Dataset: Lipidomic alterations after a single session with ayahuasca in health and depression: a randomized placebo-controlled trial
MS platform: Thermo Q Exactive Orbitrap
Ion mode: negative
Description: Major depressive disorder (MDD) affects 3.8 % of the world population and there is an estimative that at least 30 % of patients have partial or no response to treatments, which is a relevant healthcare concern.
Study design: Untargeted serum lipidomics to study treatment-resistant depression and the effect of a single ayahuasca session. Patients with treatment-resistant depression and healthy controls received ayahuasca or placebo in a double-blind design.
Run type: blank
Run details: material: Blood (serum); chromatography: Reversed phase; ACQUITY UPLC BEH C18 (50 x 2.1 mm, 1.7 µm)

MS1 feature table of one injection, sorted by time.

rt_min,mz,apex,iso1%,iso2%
12.80,417.322,2.5e5,-,-
12.80,137.061,2.3e5,-,-
12.80,323.090,2.2e5,-,-
12.80,178.124,2.2e5,-,-
12.80,457.281,2.1e5,-,-
12.80,282.252,1.8e5,-,-
12.80,186.031,1.7e5,-,-
12.82,776.615,3.6e5,-,-
12.82,492.245,2.1e5,-,-
12.82,361.012,2.0e5,-,-
12.83,241.072,3.3e5,-,-
12.83,361.989,2.2e5,-,-
12.83,329.197,1.8e5,-,-
12.83,618.298,1.7e5,-,-
12.84,108.996,4.0e5,-,-
12.84,508.239,2.3e5,-,-
12.85,410.163,4.1e5,-,-
12.85,392.156,2.9e5,-,-
12.87,337.142,3.1e5,-,-
12.87,351.158,2.8e5,-,-
12.87,425.276,2.7e5,-,-
12.87,357.228,2.2e5,-,-
12.87,297.111,1.9e5,-,-
12.88,367.153,3.8e5,-,-
12.88,127.040,3.4e5,-,-
12.88,363.122,2.3e5,-,-
12.88,167.837,2.1e5,-,-
12.88,525.247,1.6e5,-,-
12.89,511.331,2.8e5,-,-
12.89,142.981,2.3e5,-,-
12.89,407.148,2.0e5,-,-
12.89,144.111,2.0e5,-,-
12.89,425.158,1.5e5,-,-
12.90,150.002,2.6e5,-,-
12.90,323.090,2.3e5,-,-
12.90,131.071,2.2e5,-,-
12.90,353.306,2.0e5,-,-
12.91,419.228,2.4e5,-,-
12.91,381.205,2.3e5,-,-
12.91,135.045,2.0e5,-,-
12.93,369.127,3.6e5,-,-
12.93,424.179,3.3e5,-,-
12.93,321.111,3.3e5,-,-
12.93,473.279,3.0e5,-,-
12.93,335.236,2.6e5,-,-
12.93,233.103,2.0e5,-,-
12.93,468.308,2.0e5,-,-
12.93,168.030,1.9e5,-,-
12.94,437.195,3.3e5,-,-
12.94,325.106,2.8e5,-,-
12.94,387.166,2.5e5,-,-
12.94,192.139,2.1e5,-,-
12.94,225.995,2.1e5,-,-
12.95,287.994,2.9e5,-,-
12.95,155.911,2.7e5,-,-
12.95,165.067,2.7e5,-,-
12.95,291.101,2.4e5,-,-
12.95,355.153,2.4e5,-,-
12.95,199.061,2.3e5,-,-
12.95,455.206,1.9e5,-,-
12.96,211.097,2.5e5,-,-
12.96,313.275,2.4e5,-,-
12.96,443.228,2.0e5,-,-
12.96,385.223,1.8e5,-,-
12.97,169.834,2.7e5,-,-
12.97,377.173,2.7e5,-,-
12.97,337.106,2.4e5,-,-
12.97,357.132,2.4e5,-,-
12.97,411.161,2.1e5,-,-
12.98,157.908,2.9e5,-,-
12.98,367.134,2.6e5,-,-
12.98,494.224,2.3e5,-,-
12.98,152.937,2.2e5,-,-
12.98,399.179,1.9e5,-,-
13.00,339.158,3.6e5,-,-
13.00,297.111,2.5e5,-,-
13.00,313.191,2.4e5,-,-
13.00,145.087,2.3e5,-,-
13.00,293.116,2.3e5,-,-
13.00,377.137,2.1e5,-,-
13.00,369.168,2.1e5,-,-
13.00,469.220,1.5e5,-,-
13.01,335.127,4.1e5,-,-
13.01,293.080,3.2e5,-,-
13.01,453.395,3.2e5,-,-
13.01,259.082,2.8e5,-,-
13.01,395.166,2.7e5,-,-
13.01,129.031,2.6e5,-,-
13.01,425.195,2.5e5,-,-
13.01,327.218,2.4e5,-,-
13.01,137.061,2.3e5,-,-
13.01,255.160,2.2e5,-,-
13.01,435.215,2.1e5,-,-
13.01,467.374,2.1e5,-,-
13.01,208.015,2.0e5,-,-
13.01,391.153,2.0e5,-,-
13.01,199.053,2.0e5,-,-
13.01,261.098,1.8e5,-,-
13.01,283.228,1.6e5,-,-
13.02,452.214,2.7e5,-,-
13.02,126.905,2.5e5,-,-
13.03,175.001,3.1e5,-,-
13.03,334.970,2.7e5,-,-
13.03,381.132,2.7e5,-,-
13.03,311.295,2.4e5,-,-
13.03,323.221,2.1e5,-,-
13.03,417.249,1.9e5,-,-
13.03,320.110,1.9e5,-,-
13.04,403.234,3.3e5,-,-
13.04,132.868,2.7e5,-,-
13.04,299.114,2.6e5,-,-
13.04,421.163,2.4e5,-,-
13.04,439.210,2.1e5,-,-
13.04,215.010,1.9e5,-,-
13.06,395.184,3.8e5,-,-
13.06,742.539,2.6e5,-,-
13.06,355.153,2.5e5,-,-
13.06,200.905,2.3e5,-,-
13.07,592.281,3.1e5,-,-
13.07,125.061,2.4e5,-,-
13.07,250.917,2.3e5,-,-
13.08,353.173,3.2e5,-,-
13.08,519.149,2.9e5,-,-
13.08,141.092,2.1e5,-,-
13.09,182.950,3.0e5,-,-
13.09,144.870,2.8e5,-,-
13.09,561.288,2.6e5,-,-
13.09,531.282,2.6e5,-,-
13.09,492.246,2.5e5,-,-
13.09,495.237,2.1e5,-,-
13.09,297.207,2.0e5,-,-
13.10,354.014,3.4e5,-,-
13.10,776.615,3.3e5,-,-
13.12,509.252,4.2e5,-,-
13.12,539.345,3.9e5,-,-
13.12,319.176,2.0e5,-,-
13.12,196.952,2.0e5,-,-
13.13,489.248,3.6e5,-,-
13.13,323.021,3.1e5,-,-
13.13,429.213,2.8e5,-,-
13.13,144.111,2.5e5,-,-
13.13,367.261,2.2e5,-,-
13.13,131.071,2.1e5,-,-
13.14,141.012,2.9e5,-,-
13.14,291.145,2.3e5,-,-
13.14,457.244,2.2e5,-,-
13.14,309.205,2.0e5,-,-
13.15,187.061,3.4e5,-,-
13.15,491.245,3.1e5,-,-
13.15,283.119,3.0e5,-,-
13.15,233.103,2.2e5,-,-
13.16,277.936,3.6e5,-,-
13.16,341.160,1.6e5,-,-
13.17,334.917,3.6e5,-,-
13.17,311.150,2.1e5,-,-
13.17,195.102,1.5e5,-,-
13.19,390.001,4.2e5,-,-
13.19,615.324,4.1e5,-,-
13.19,687.572,4.1e5,-,-
13.19,359.939,4.1e5,-,-
13.19,661.549,3.7e5,-,-
13.19,125.043,3.7e5,-,-
13.19,365.956,3.6e5,-,-
13.19,159.103,3.0e5,-,-
13.19,250.917,2.9e5,-,-
13.19,473.239,2.8e5,-,-
13.19,397.332,2.8e5,-,-
13.19,357.156,2.6e5,-,-
13.19,229.071,2.6e5,-,-
13.19,317.124,2.6e5,-,-
13.19,207.066,2.4e5,-,-
13.19,140.913,2.2e5,-,-
13.19,489.271,2.1e5,-,-
13.19,234.976,1.9e5,-,-
13.19,445.208,1.7e5,-,-
13.20,338.937,3.4e5,-,-
13.20,496.927,3.1e5,-,-
13.20,441.942,3.0e5,-,-
13.20,416.920,2.6e5,-,-
13.20,101.061,2.6e5,-,-
13.20,244.044,2.5e5,-,-
13.20,257.052,2.3e5,-,-
13.20,420.940,1.9e5,-,-
13.21,546.018,3.9e5,-,-
13.21,253.108,3.2e5,-,-
13.21,241.057,3.0e5,-,-
13.21,100.934,2.6e5,-,-
13.21,431.030,2.5e5,-,-
13.21,419.228,2.4e5,-,-
13.21,255.049,2.3e5,-,-
13.21,406.289,2.1e5,-,-
13.21,357.228,2.0e5,-,-
13.22,250.981,4.1e5,-,-
13.22,231.087,3.7e5,-,-
13.22,287.045,3.6e5,-,-
13.22,593.276,3.3e5,-,-
13.22,286.003,3.2e5,-,-
13.22,229.181,2.9e5,-,-
13.22,443.045,2.6e5,-,-
13.22,148.970,2.0e5,-,-
